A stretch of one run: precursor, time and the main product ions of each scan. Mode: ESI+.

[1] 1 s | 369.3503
(369.3488,100)
(95.0856,72)
(147.1164,72)
(81.0702,65)
(109.1011,53)
(161.1320,45)
(135.1165,41)
(67.0547,35)
(105.0699,33)
(93.0700,32)
(69.0703,31)
(119.0854,30)
(57.0704,30)
(107.0855,29)
(83.0858,27)
(133.1009,24)
(71.0859,23)
(121.1011,20)
(123.1166,20)
(55.0548,19)
(149.1322,19)
(91.0544,19)
(79.0545,18)
(175.1475,17)
(97.1014,16)
(203.1783,9)
(215.1781,9)
(243.2097,9)
(257.2249,8)
(159.1164,8)
(111.1167,8)
(69.9093,8)
(259.2414,8)
(85.1015,7)
(189.1629,7)
(187.1470,7)

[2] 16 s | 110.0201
(87.0042,100)
(82.0654,23)
(77.9990,16)
(105.0033,14)
(96.0095,9)
(100.0245,8)
(72.9375,7)
(90.9479,4)
(65.0391,4)
(68.0499,4)
(67.0421,4)
(67.0546,4)
(68.0580,4)
(92.0497,4)
(68.9825,3)
(80.0499,2)
(82.0141,2)
(83.0606,2)
(55.9350,1)
(94.0119,1)
(55.0549,1)

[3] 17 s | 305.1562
(305.1545,100)
(281.9119,14)
(55.9349,14)
(219.8743,14)
(93.0701,12)
(251.8665,10)
(180.8882,9)
(81.0703,9)
(201.8631,8)
(95.0858,7)
(269.8747,7)
(84.9598,7)
(213.8857,6)
(221.1057,6)

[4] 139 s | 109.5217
(87.0043,100)
(77.9991,14)
(96.0095,10)
(72.9375,5)
(86.0066,4)
(82.0655,4)
(67.0546,4)
(90.9478,3)
(81.0702,1)
(68.9939,1)

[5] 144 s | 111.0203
(88.0044,100)
(97.0097,41)
(87.0043,9)
(83.0606,5)
(83.0495,5)
(55.0548,5)
(78.9990,5)
(68.0500,3)
(82.0528,3)
(94.0290,3)
(57.9354,3)
(111.0203,2)
(77.9991,2)
(106.0148,2)
(98.9614,2)
(99.0132,2)
(72.9376,1)
(93.0448,1)
(93.0700,1)
(100.0136,1)
(55.0184,1)
(69.9940,1)

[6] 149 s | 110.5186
(87.0042,100)
(88.0044,28)
(77.9991,20)
(97.0096,12)
(96.0094,11)
(72.9375,10)
(90.9479,6)
(82.0655,3)
(68.0498,2)
(99.0131,2)
(83.0605,2)
(55.0548,2)
(83.0493,2)
(55.9349,2)
(68.9939,1)
(65.0392,1)
(108.9581,1)

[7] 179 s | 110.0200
(87.0043,100)
(77.9991,17)
(96.0094,8)
(72.9375,6)
(110.0200,5)
(90.9478,4)
(82.0654,2)
(99.0135,2)
(68.9939,2)
(55.9349,1)

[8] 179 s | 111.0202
(88.0044,100)
(97.0097,40)
(111.0201,7)
(78.9992,5)
(87.0043,5)
(57.9355,3)
(99.0127,2)
(83.0605,2)
(98.9615,2)
(68.0499,2)
(55.0548,2)
(84.9461,2)
(106.0147,2)
(83.0495,1)
(77.9992,1)
(90.0085,1)

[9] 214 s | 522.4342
(73.0652,100)
(55.0549,21)
(145.1217,10)
(201.1923,3)

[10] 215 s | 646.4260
(646.4261,100)
(234.1475,18)
(280.1535,12)
(207.1374,10)
(216.1378,10)
(474.2801,9)
(586.4025,9)
(189.1262,8)
(105.0696,7)
(133.0640,7)
(285.1327,7)
(176.1437,7)
(71.0860,6)
(262.1436,6)
(244.1315,6)
(301.1080,5)
(302.1355,5)
(57.0705,5)
(414.2642,5)
(580.0363,5)
(534.2982,5)
(388.3404,5)

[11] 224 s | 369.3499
(369.3487,100)
(147.1163,62)
(81.0701,58)
(95.0857,55)
(109.1011,41)
(135.1163,39)
(161.1323,35)
(69.0702,30)
(105.0700,26)
(67.0547,25)
(107.0854,24)
(71.0860,23)
(93.0699,23)
(121.1009,22)
(83.0857,21)
(57.0705,20)
(79.0544,18)
(119.0854,18)
(133.1008,17)
(175.1474,16)
(123.1166,16)
(91.0544,16)
(149.1319,13)
(203.1790,12)
(55.0547,11)
(97.1013,11)
(259.2404,9)
(85.1015,8)
(163.1470,8)
(243.2093,7)
(137.1319,7)
(78.0681,6)
(59.9500,6)
(75.0708,5)

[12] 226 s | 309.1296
(309.1297,100)
(59.0497,12)
(277.2150,8)
(95.0857,7)
(81.0702,6)
(91.0540,6)
(192.1151,5)
(293.1526,5)
(160.0947,5)
(151.1113,5)
(67.0549,5)
(229.1521,5)
(76.0410,5)
(157.0698,5)

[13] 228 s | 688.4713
(688.4733,100)
(216.1379,14)
(244.1335,12)
(404.2018,11)
(234.1483,10)
(105.0701,10)
(253.1070,8)
(466.4043,8)
(57.0703,7)
(272.1279,7)
(516.3256,7)
(381.0188,6)
(628.4511,6)
(71.0859,6)
(595.2329,6)
(327.1756,6)
(470.9583,6)
(112.9895,5)

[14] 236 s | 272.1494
(272.1485,100)
(230.1389,85)
(148.0862,25)
(149.0706,12)
(231.1233,12)
(70.9535,11)
(172.0852,4)
(134.1706,4)
(238.0160,4)
(154.1463,4)
(107.0609,3)
(70.9310,3)

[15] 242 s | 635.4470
(635.4449,100)
(71.0963,13)
(71.0925,12)
(523.3198,8)
(113.9407,7)
(434.7144,7)
(331.8699,6)
(193.1864,6)
(202.1443,6)
(255.7423,6)

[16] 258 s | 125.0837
(84.0446,100)
(125.0821,26)
(83.0607,5)
(107.0602,2)
(97.0763,2)
(71.0686,1)
(82.0654,1)
(108.0638,1)

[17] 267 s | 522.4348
(73.0652,100)
(55.0549,22)
(145.1214,10)
(251.2905,3)

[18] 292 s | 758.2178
(299.0602,100)
(91.0575,90)
(73.0472,61)
(167.0549,44)
(149.0448,33)
(225.0420,32)
(184.0728,29)
(359.0276,29)
(114.0730,27)
(239.0939,19)
(429.0876,19)
(281.0491,18)
(344.9745,17)
(283.0289,15)
(266.9976,14)
(415.0339,13)
(86.0966,12)
(285.0078,11)
(355.0699,10)
(221.0837,10)
(503.1030,10)
(124.9998,9)
(268.9771,9)
(322.0756,8)
(227.0207,8)
(190.0695,6)
(75.0265,6)
(228.9278,5)
(193.1746,5)
(186.8602,5)
(341.0155,5)
(139.0384,4)
(125.9053,4)

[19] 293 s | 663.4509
(327.0764,100)
(383.1389,71)
(551.3268,69)
(439.2016,68)
(495.2638,53)
(57.0704,47)
(607.3887,46)
(251.0453,19)
(663.4489,9)
(91.0542,8)
(233.0343,8)
(147.1162,7)
(119.0856,3)
(155.8951,2)
(153.0681,2)
(151.0304,2)
(383.1780,1)

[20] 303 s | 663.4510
(327.0766,100)
(551.3268,78)
(383.1390,62)
(495.2643,58)
(439.2010,55)
(607.3890,48)
(57.0704,41)
(251.0461,14)
(663.4508,9)
(233.0354,6)
(91.0544,5)
(147.1159,4)
(153.0695,4)
(439.2620,3)
(105.0705,3)
(307.1088,2)
(53.9749,2)

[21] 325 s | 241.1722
(241.1727,100)
(129.0476,48)
(145.0423,40)
(223.1616,12)
(211.0512,7)
(113.0165,5)
(186.0706,5)

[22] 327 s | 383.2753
(383.2759,100)
(302.0917,7)
(269.7370,7)

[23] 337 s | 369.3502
(369.3490,100)
(147.1164,51)
(95.0856,48)
(161.1320,45)
(81.0702,45)
(109.1011,40)
(135.1163,34)
(105.0699,26)
(69.0704,25)
(69.8831,23)
(67.0547,23)
(93.0699,23)
(119.0854,22)
(83.0859,19)
(107.0857,18)
(57.0704,18)
(175.1480,17)
(133.1009,17)
(55.0549,15)
(149.1323,15)
(91.0545,14)
(121.1010,14)
(123.1164,14)
(79.0546,13)
(71.0860,10)
(97.1015,10)
(163.1480,8)
(189.1634,8)
(215.1790,8)
(203.1793,8)
(233.2242,7)
(324.3244,7)
(243.2094,7)
(85.1015,7)
(159.1163,7)
(259.2403,6)

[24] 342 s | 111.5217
(88.0044,100)
(89.0021,55)
(97.0096,37)
(98.0073,22)
(78.9991,6)
(100.0144,5)
(79.9968,4)
(57.9353,3)
(98.9614,2)
(84.9460,2)
(106.0149,1)
(59.9306,1)

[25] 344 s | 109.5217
(87.0042,100)
(77.9991,16)
(96.0093,9)
(72.9374,7)
(86.0065,4)
(90.9479,3)
(98.0136,2)
(74.9980,2)
(68.9938,1)
(71.9405,1)
(55.9349,1)

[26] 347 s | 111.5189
(88.0044,100)
(89.0021,57)
(97.0097,33)
(98.0073,22)
(79.9971,7)
(78.9993,6)
(57.9354,4)
(98.9611,3)
(106.0146,2)
(100.0132,2)
(84.9460,2)
(60.0166,2)

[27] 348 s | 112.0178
(89.0021,100)
(98.0073,38)
(88.0045,8)
(79.9970,6)
(112.0178,6)
(100.0136,3)
(70.9422,3)
(97.0097,3)
(84.0809,3)
(100.9569,3)
(56.0501,2)
(59.9307,2)
(101.0115,1)
(95.0239,1)
(96.0901,1)

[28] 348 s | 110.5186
(87.0042,100)
(88.0044,40)
(77.9991,22)
(97.0096,19)
(72.9374,9)
(96.0094,8)
(90.9480,4)
(99.0134,2)
(108.9581,2)
(78.9992,2)
(55.9349,1)
(98.9609,1)
(68.9937,1)

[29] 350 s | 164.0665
(113.9636,100)
(72.9375,60)
(100.0245,43)
(131.9740,26)
(154.9896,18)
(90.9479,16)
(123.0400,10)
(82.0140,10)
(118.0347,9)
(164.0699,7)
(99.9481,4)
(55.9349,4)
(140.9721,3)
(71.9297,3)
(91.0543,2)
(133.9532,2)
(136.0752,2)
(115.9429,2)
(107.9504,2)
(141.0505,2)
(118.0650,2)
(108.9582,2)
(89.9405,2)
(146.0804,1)
(125.9607,1)
(119.0493,1)
(105.0698,1)
(81.9357,1)

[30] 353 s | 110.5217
(87.0042,100)
(77.9991,21)
(88.0044,15)
(96.0094,9)
(72.9375,8)
(97.0096,6)
(90.9478,5)
(99.0136,4)
(108.9584,2)
(55.9349,2)

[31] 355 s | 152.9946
(111.9682,100)
(70.9422,90)
(129.9786,18)
(88.9525,15)
(152.9944,8)
(110.0349,5)
(130.0160,3)
(113.9638,3)
(89.0021,3)
(102.0220,2)
(93.0699,2)
(79.0544,1)
(83.0494,1)
(72.9374,1)
(106.9630,1)
(84.0117,1)

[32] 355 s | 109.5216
(87.0042,100)
(77.9991,17)
(96.0094,11)
(72.9374,7)
(86.0066,4)
(90.9476,3)

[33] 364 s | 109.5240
(87.0042,100)
(77.9991,16)
(96.0095,9)
(72.9374,7)
(86.0066,6)
(90.9478,3)
(55.9351,1)

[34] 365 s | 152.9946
(111.9682,100)
(70.9422,88)
(129.9787,19)
(88.9525,16)
(152.9944,6)
(110.0347,4)
(113.9635,2)
(130.0165,2)
(72.9375,1)
(89.0021,1)
(83.0494,1)
(106.9628,1)

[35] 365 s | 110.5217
(87.0042,100)
(77.9990,19)
(88.0044,13)
(72.9375,9)
(96.0094,9)
(90.9478,5)
(97.0096,4)
(99.0137,2)
(108.9580,1)
(55.9350,1)
(68.9937,1)

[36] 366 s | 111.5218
(88.0044,100)
(89.0021,60)
(97.0096,41)
(98.0073,19)
(70.9422,17)
(78.9992,5)
(88.9526,5)
(84.0811,5)
(57.9354,4)
(56.0501,2)
(71.0065,2)
(95.0241,2)
(98.9614,2)
(84.9460,2)
(79.9968,2)
(100.0134,1)
(59.9308,1)
(55.0548,1)
(67.0546,1)
(83.0606,1)
(106.0154,1)

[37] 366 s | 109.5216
(87.0042,100)
(77.9991,16)
(96.0094,8)
(72.9374,6)
(86.0065,6)
(90.9480,3)
(55.9349,1)
(68.9938,1)
(95.0119,1)

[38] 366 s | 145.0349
(121.9659,100)
(62.9295,50)
(122.0190,21)
(103.9556,17)
(99.0442,7)
(97.0077,2)
(145.0350,2)
(71.0496,2)
(78.9974,2)
(140.0293,1)
(127.0387,1)
(131.9614,1)
(60.9870,1)
(80.9397,1)
(99.0639,1)

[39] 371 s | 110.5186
(87.0042,100)
(77.9990,19)
(88.0043,15)
(96.0094,9)
(72.9374,8)
(97.0096,6)
(90.9478,4)
(70.0818,3)
(70.0776,2)
(99.0138,2)
(55.9349,1)
(108.9583,1)

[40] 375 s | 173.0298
(90.9034,100)
(149.9399,92)
(131.9294,69)
(122.0190,12)
(150.0137,10)
(108.9137,7)
(132.0031,4)
(130.9659,3)
(99.0034,3)
(167.9503,3)
(149.9783,3)
(107.9504,3)
(72.9375,2)
(148.9766,2)
(89.9400,2)
(131.9663,2)
(113.9634,2)
(90.9477,2)
(86.0966,1)
(125.9614,1)
(173.0299,1)
(71.9297,1)

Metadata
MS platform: Q Exactive Plus
Preparation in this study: Standard at 10 uM in 100% LC-MS-grade methanol, run on a C8 column, Q Exactive Plus.
Method: C8 column, Q Exactive Plus
Material: octadecenamide
Extract: 100% LC-MS-grade methanol
Run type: standard
Dose: 10 uM
Study: Wildling Project Octadecenamide Standard
Repository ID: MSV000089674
